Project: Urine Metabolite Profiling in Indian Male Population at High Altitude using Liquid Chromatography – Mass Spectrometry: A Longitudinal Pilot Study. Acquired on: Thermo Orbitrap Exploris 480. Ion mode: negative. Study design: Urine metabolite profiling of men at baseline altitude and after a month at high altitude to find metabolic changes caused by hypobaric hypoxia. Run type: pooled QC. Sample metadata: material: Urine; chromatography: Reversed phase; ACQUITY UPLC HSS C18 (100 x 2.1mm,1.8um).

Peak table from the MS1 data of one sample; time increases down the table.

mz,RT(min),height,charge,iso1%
417.248,7.63,6.3e6,-,-
298.165,7.63,5.7e6,-,-
798.299,7.63,3.8e6,-,-
739.316,7.63,3.8e6,-,-
744.289,7.63,2.4e6,-,-
759.378,7.63,2.2e6,-,-
607.347,7.64,9.5e6,1,39
621.326,7.64,6.0e6,-,-
339.144,7.64,4.1e6,-,-
323.185,7.64,3.5e6,-,-
209.118,7.64,2.9e6,-,-
228.160,7.64,2.7e6,-,-
379.175,7.64,2.6e6,-,-
381.137,7.64,2.5e6,-,-
128.035,7.66,1.4e7,-,-
445.206,7.66,1.4e7,-,-
183.138,7.66,1.4e7,-,-
463.253,7.66,1.3e7,1,29
311.197,7.66,1.1e7,-,-
261.043,7.66,9.4e6,-,-
234.113,7.66,9.2e6,-,-
365.141,7.66,7.8e6,-,-
779.347,7.66,7.1e6,1,50
821.395,7.66,6.6e6,-,-
767.384,7.66,6.5e6,-,-
755.383,7.66,6.5e6,-,-
277.020,7.66,6.0e6,-,-
433.243,7.66,5.8e6,1,28
282.991,7.66,5.0e6,-,-
355.248,7.66,4.9e6,-,-
781.363,7.66,4.2e6,1,68
275.004,7.66,3.4e6,-,-
346.168,7.66,3.1e6,-,-
377.217,7.66,2.9e6,-,-
431.263,7.66,2.5e6,-,-
819.378,7.68,1.7e7,1,43
197.807,7.68,1.6e7,-,-
526.246,7.68,1.3e7,1,35
285.170,7.68,1.2e7,1,16
297.934,7.68,8.1e6,-,-
349.201,7.68,7.4e6,-,-
343.211,7.68,6.3e6,1,21
299.931,7.68,6.1e6,-,-
319.175,7.68,5.9e6,-,-
236.128,7.68,5.1e6,-,-
509.238,7.68,3.9e6,-,-
307.118,7.68,2.8e6,-,-
743.383,7.68,2.7e6,-,-
823.410,7.70,1.1e7,1,55
391.175,7.70,9.0e6,-,-
257.175,7.70,8.9e6,-,-
803.384,7.70,4.4e6,-,-
783.379,7.70,3.7e6,-,-
426.194,7.70,3.0e6,-,-
370.194,7.70,2.4e6,-,-
353.232,7.70,2.2e6,-,-
827.441,7.71,1.5e7,-,-
229.144,7.71,1.3e7,-,-
365.196,7.71,1.0e7,1,22
431.137,7.71,9.4e6,-,-
367.211,7.71,8.3e6,1,22
347.170,7.71,7.0e6,-,-
611.378,7.71,5.9e6,-,-
381.154,7.71,5.0e6,-,-
499.289,7.71,4.4e6,-,-
295.118,7.71,4.3e6,-,-
771.415,7.71,4.3e6,-,-
759.414,7.71,3.9e6,-,-
289.038,7.71,3.7e6,-,-
449.193,7.71,3.7e6,-,-
493.243,7.71,3.4e6,-,-
446.210,7.71,3.4e6,-,-
299.149,7.71,2.5e6,-,-
447.222,7.73,1.1e7,1,24
807.415,7.73,8.4e6,-,-
469.243,7.73,6.6e6,-,-
467.263,7.73,5.6e6,-,-
368.152,7.73,4.6e6,-,-
457.243,7.73,4.0e6,-,-
240.160,7.73,3.4e6,-,-
785.394,7.73,3.3e6,-,-
751.389,7.73,3.3e6,-,-
429.167,7.73,3.1e6,-,-
467.227,7.73,3.1e6,-,-
739.389,7.73,3.1e6,-,-
411.237,7.73,2.7e6,-,-
765.368,7.73,2.6e6,-,-
297.170,7.75,1.0e7,1,16
273.170,7.75,7.3e6,-,-
358.168,7.75,5.8e6,-,-
375.147,7.75,4.9e6,-,-
314.196,7.75,4.9e6,-,-
421.058,7.75,3.8e6,-,-
379.211,7.75,3.1e6,-,-
369.190,7.76,8.5e6,-,-
464.971,7.76,8.2e6,-,-
367.175,7.76,7.9e6,1,14
332.153,7.76,6.1e6,-,-
367.157,7.76,5.5e6,-,-
433.279,7.76,3.8e6,-,-
483.222,7.76,3.6e6,-,-
497.237,7.76,3.0e6,-,-
195.138,7.76,2.4e6,-,-
253.144,7.78,9.8e6,-,-
162.022,7.78,9.0e6,-,-
350.069,7.78,8.7e6,1,20
462.974,7.78,8.1e6,-,-
396.183,7.78,8.0e6,-,-
251.037,7.78,6.0e6,-,-
626.244,7.78,5.0e6,1,42
719.329,7.78,4.8e6,1,48
340.212,7.78,3.0e6,-,-
167.107,7.78,2.9e6,-,-
355.157,7.78,2.9e6,-,-
979.545,7.78,2.7e6,-,-
211.097,7.80,7.0e6,-,-
299.185,7.80,6.9e6,-,-
371.243,7.80,6.2e6,1,23
351.216,7.80,3.1e6,-,-
501.233,7.80,2.2e6,-,-
183.138,7.81,1.8e7,-,-
407.279,7.81,1.6e7,-,-
453.284,7.81,1.3e7,-,-
173.081,7.81,1.1e7,-,-
427.178,7.81,1.0e7,1,29
443.255,7.81,8.3e6,-,-
119.035,7.81,8.0e6,-,-
369.227,7.81,5.9e6,1,20
353.159,7.81,3.7e6,-,-
355.211,7.81,3.5e6,-,-
327.217,7.81,3.0e6,-,-
445.243,7.83,1.5e7,1,26
459.222,7.83,1.4e7,1,24
395.170,7.83,1.1e7,1,22
359.170,7.83,1.1e7,1,21
457.189,7.83,9.6e6,1,27
493.279,7.83,7.5e6,1,31
309.170,7.83,7.0e6,1,16
183.102,7.83,6.4e6,-,-
364.179,7.83,5.4e6,-,-
380.189,7.83,5.1e6,-,-
313.201,7.83,4.0e6,-,-
311.185,7.85,1.5e7,1,22
193.086,7.85,1.4e7,-,-
265.144,7.85,3.9e6,-,-
501.223,7.85,2.6e6,-,-
411.183,7.85,2.4e6,-,-
241.144,7.86,1.6e7,1,13
302.142,7.86,7.3e6,-,-
197.154,7.86,4.8e6,-,-
300.181,7.86,4.7e6,-,-
531.280,7.86,4.5e6,1,23
397.258,7.86,4.2e6,1,22
453.211,7.88,1.0e7,1,29
347.170,7.88,6.7e6,-,-
335.185,7.88,5.2e6,-,-
376.179,7.88,5.2e6,-,-
265.107,7.88,4.3e6,-,-
337.201,7.88,4.3e6,-,-
228.160,7.88,4.2e6,-,-
211.133,7.88,3.7e6,-,-
325.165,7.88,3.5e6,-,-
381.227,7.88,2.5e6,-,-
421.258,7.88,2.2e6,-,-
212.082,7.88,2.2e6,-,-
252.160,7.90,1.7e7,-,-
243.159,7.90,1.6e7,1,13
495.258,7.90,1.4e7,1,31
441.211,7.90,1.4e7,1,20
448.305,7.90,3.7e6,-,-
470.228,7.90,3.4e6,-,-
459.258,7.90,3.3e6,-,-
157.050,7.90,3.1e6,-,-
267.159,7.90,3.0e6,-,-
348.126,7.90,2.5e6,-,-
253.107,7.90,2.4e6,-,-
767.384,7.90,2.4e6,-,-
213.149,7.90,2.3e6,-,-
491.284,7.91,1.6e7,1,24
431.183,7.91,8.2e6,1,20
209.154,7.91,5.3e6,-,-
259.191,7.91,5.2e6,-,-
767.420,7.91,3.6e6,1,57
177.040,7.91,2.3e6,-,-
271.154,7.93,1.8e7,1,13
177.055,7.93,1.1e7,-,-
471.222,7.93,6.7e6,-,-
327.126,7.93,6.5e6,1,16
743.420,7.93,3.2e6,-,-
755.420,7.93,3.1e6,1,52
293.105,7.93,2.3e6,-,-
380.116,7.93,2.3e6,-,-
361.185,7.93,2.3e6,-,-
413.253,7.93,2.2e6,-,-
254.175,7.95,1.7e7,1,15
809.430,7.95,3.6e6,1,50
267.043,7.95,3.1e6,2,34
469.225,7.96,1.1e7,-,-
439.269,7.96,3.0e6,-,-
393.227,7.96,2.5e6,1,42
368.206,7.96,2.4e6,-,-
279.159,7.96,2.3e6,-,-
103.040,7.96,2.3e6,-,-
119.035,7.98,8.2e6,-,-
285.206,7.98,6.8e6,-,-
358.168,7.98,4.5e6,-,-
611.378,7.98,3.4e6,-,-
381.190,7.98,3.2e6,-,-
281.138,7.98,2.5e6,-,-
473.274,8.00,8.7e6,-,-
373.185,8.00,8.5e6,1,19
383.206,8.00,5.6e6,-,-
385.185,8.00,3.5e6,-,-
774.387,8.00,3.0e6,-,-
377.105,8.00,2.5e6,-,-
288.159,8.00,2.3e6,-,-
173.081,8.01,1.2e7,-,-
313.147,8.01,6.2e6,1,19
447.258,8.01,5.2e6,1,25
179.070,8.01,4.4e6,-,-
414.150,8.01,3.8e6,-,-
346.111,8.01,2.2e6,-,-
263.059,8.03,1.4e7,1,12
385.131,8.03,3.5e6,-,-
395.242,8.03,2.9e6,1,28
313.165,8.03,2.6e6,-,-
237.032,8.03,2.3e6,-,-
397.185,8.05,1.9e7,1,20
293.175,8.05,1.8e7,1,20
437.053,8.05,6.1e6,1,27
183.138,8.05,5.9e6,-,-
341.196,8.05,5.6e6,1,27
550.244,8.05,4.4e6,-,-
423.274,8.05,3.4e6,1,30
329.152,8.05,2.2e6,-,-
236.105,8.05,2.2e6,-,-
311.095,8.07,1.9e7,1,15
373.222,8.07,1.3e7,1,21
465.248,8.07,5.4e6,-,-
350.196,8.07,3.2e6,-,-
326.142,8.07,3.1e6,-,-
255.159,8.08,1.3e7,-,-
385.222,8.08,8.0e6,1,25
409.185,8.08,6.1e6,1,28
311.222,8.08,3.4e6,-,-
605.331,8.08,2.6e6,-,-
327.180,8.10,5.1e6,1,20
326.196,8.10,2.9e6,-,-
325.081,8.10,2.5e6,-,-
257.175,8.12,1.6e7,1,14
333.206,8.12,1.4e7,1,17
223.133,8.12,1.3e7,-,-
323.022,8.12,8.0e6,1,12
399.201,8.12,7.3e6,1,24
433.198,8.12,5.5e6,1,27
343.211,8.12,4.4e6,-,-
429.961,8.12,3.4e6,-,-
441.284,8.12,3.3e6,-,-
427.964,8.12,3.3e6,-,-
665.352,8.12,3.3e6,-,-
281.175,8.12,3.2e6,1,27
795.451,8.12,2.8e6,-,-
493.279,8.12,2.7e6,-,-
223.170,8.12,2.3e6,-,-
289.105,8.12,2.3e6,-,-
591.352,8.13,5.2e6,1,40
151.061,8.13,3.8e6,-,-
247.133,8.13,3.2e6,-,-
283.191,8.13,2.7e6,-,-
273.170,8.15,7.5e6,-,-
382.132,8.15,2.6e6,-,-
173.081,8.17,1.1e7,-,-
159.066,8.17,1.0e7,-,-
179.054,8.17,7.6e6,-,-
269.175,8.17,3.5e6,1,19
503.285,8.17,3.3e6,1,20
361.222,8.18,1.5e7,1,22
181.071,8.18,3.6e6,-,-
341.142,8.18,2.5e6,-,-
380.189,8.20,1.7e7,1,24
162.022,8.20,1.4e7,1,7
210.076,8.20,8.5e6,-,-
224.061,8.20,4.4e6,1,12
245.117,8.20,2.7e6,-,-
416.165,8.20,2.2e6,-,-
126.031,8.22,6.7e6,-,-
387.237,8.22,4.4e6,-,-
425.289,8.22,2.8e6,1,31
399.237,8.23,3.7e6,1,23
401.199,8.25,2.3e6,-,-
471.240,8.27,1.9e7,1,25
119.035,8.28,9.2e6,1,6
384.184,8.28,3.6e6,-,-
781.381,8.28,2.3e6,-,-
739.353,8.30,3.6e6,1,42
437.160,8.30,2.6e6,1,33
352.212,8.32,2.5e6,-,-
313.237,8.34,9.2e6,1,12
375.237,8.34,8.0e6,1,25
427.131,8.34,3.2e6,1,26
187.097,8.35,1.6e7,-,-
283.191,8.35,3.1e6,1,15
311.185,8.35,2.2e6,-,-
313.111,8.37,1.2e7,1,13
199.097,8.37,8.4e6,-,-
411.237,8.39,2.6e6,1,19
127.076,8.39,2.3e6,-,-
447.237,8.42,1.2e7,1,31
461.238,8.42,5.2e6,1,23
410.199,8.42,4.1e6,-,-
112.985,8.42,2.7e6,-,-
483.214,8.42,2.3e6,1,18
327.163,8.44,3.5e6,1,21
293.178,8.45,4.4e6,-,-
151.061,8.49,4.0e6,-,-
129.019,8.49,2.6e6,-,-
430.295,8.49,2.5e6,-,-
282.207,8.49,2.2e6,-,-
164.836,8.52,1.8e7,-,-
168.989,8.52,6.2e6,-,-
401.126,8.52,5.5e6,1,19
193.815,8.52,3.2e6,-,-
389.253,8.53,4.2e6,1,18
171.066,8.55,5.5e6,-,-
151.061,8.55,3.8e6,-,-
128.035,8.57,1.5e7,-,-
144.066,8.57,2.4e6,-,-
159.066,8.58,1.1e7,-,-
507.211,8.58,6.2e6,1,28
517.240,8.58,5.8e6,1,30
197.081,8.58,4.9e6,-,-
921.496,8.58,3.5e6,1,54
819.434,8.58,2.6e6,1,37
185.081,8.60,7.2e6,-,-
198.113,8.62,2.7e6,-,-
187.097,8.63,1.6e7,-,-
471.241,8.63,1.0e7,1,33
112.985,8.63,2.5e6,-,-
173.081,8.65,1.1e7,-,-
168.989,8.65,5.1e6,-,-
185.081,8.68,7.2e6,-,-
197.081,8.72,4.6e6,-,-
199.097,8.73,7.5e6,-,-
134.061,8.75,5.6e6,1,13
157.050,8.77,2.8e6,-,-
397.204,8.77,2.3e6,1,23
134.061,8.80,5.8e6,-,-
159.066,8.81,1.1e7,-,-
168.989,8.81,5.3e6,-,-
166.833,8.83,2.3e6,-,-
512.267,8.85,1.4e7,1,31
179.054,8.85,9.3e6,-,-
187.097,8.86,1.4e7,-,-
119.035,8.86,8.8e6,-,-
134.061,8.86,6.9e6,-,-
128.035,8.88,1.5e7,-,-
126.031,8.88,7.0e6,-,-
158.846,8.88,4.1e6,-,-
192.066,8.89,2.3e6,-,-
193.815,8.91,3.9e6,-,-
151.061,8.93,3.2e6,-,-
158.846,8.99,3.9e6,-,-
134.061,9.01,5.6e6,-,-
311.168,9.01,3.4e6,1,20
168.989,9.02,6.3e6,-,-
197.081,9.06,3.9e6,-,-
159.066,9.07,9.0e6,-,-
173.081,9.07,7.5e6,-,-
179.840,9.09,3.6e6,-,-
151.061,9.09,3.4e6,-,-
164.836,9.12,1.6e7,-,-
134.061,9.12,5.5e6,-,-
250.144,9.12,3.4e6,-,-
179.054,9.17,8.1e6,-,-
181.071,9.19,2.4e6,-,-
249.149,9.20,4.4e6,1,16
194.045,9.22,3.0e6,-,-
197.811,9.22,2.8e6,-,-
171.066,9.23,4.6e6,-,-
151.061,9.23,2.8e6,1,10
181.071,9.23,2.7e6,-,-
181.837,9.27,3.4e6,-,-
207.836,9.28,2.2e6,-,-
255.821,9.30,5.6e6,-,-
263.103,9.30,3.4e6,1,18
112.985,9.30,2.4e6,-,-
201.112,9.32,1.0e7,1,13
159.066,9.32,9.1e6,-,-
134.061,9.33,6.1e6,-,-
181.071,9.35,2.6e6,-,-
257.818,9.36,5.8e6,-,-
126.031,9.36,5.5e6,-,-
164.836,9.38,1.2e7,-,-
187.097,9.38,9.2e6,-,-
179.054,9.38,8.6e6,1,6
193.815,9.38,6.6e6,-,-
168.989,9.41,7.8e6,-,-
193.815,9.41,6.4e6,-,-
201.112,9.43,9.7e6,-,-
181.837,9.44,3.5e6,-,-
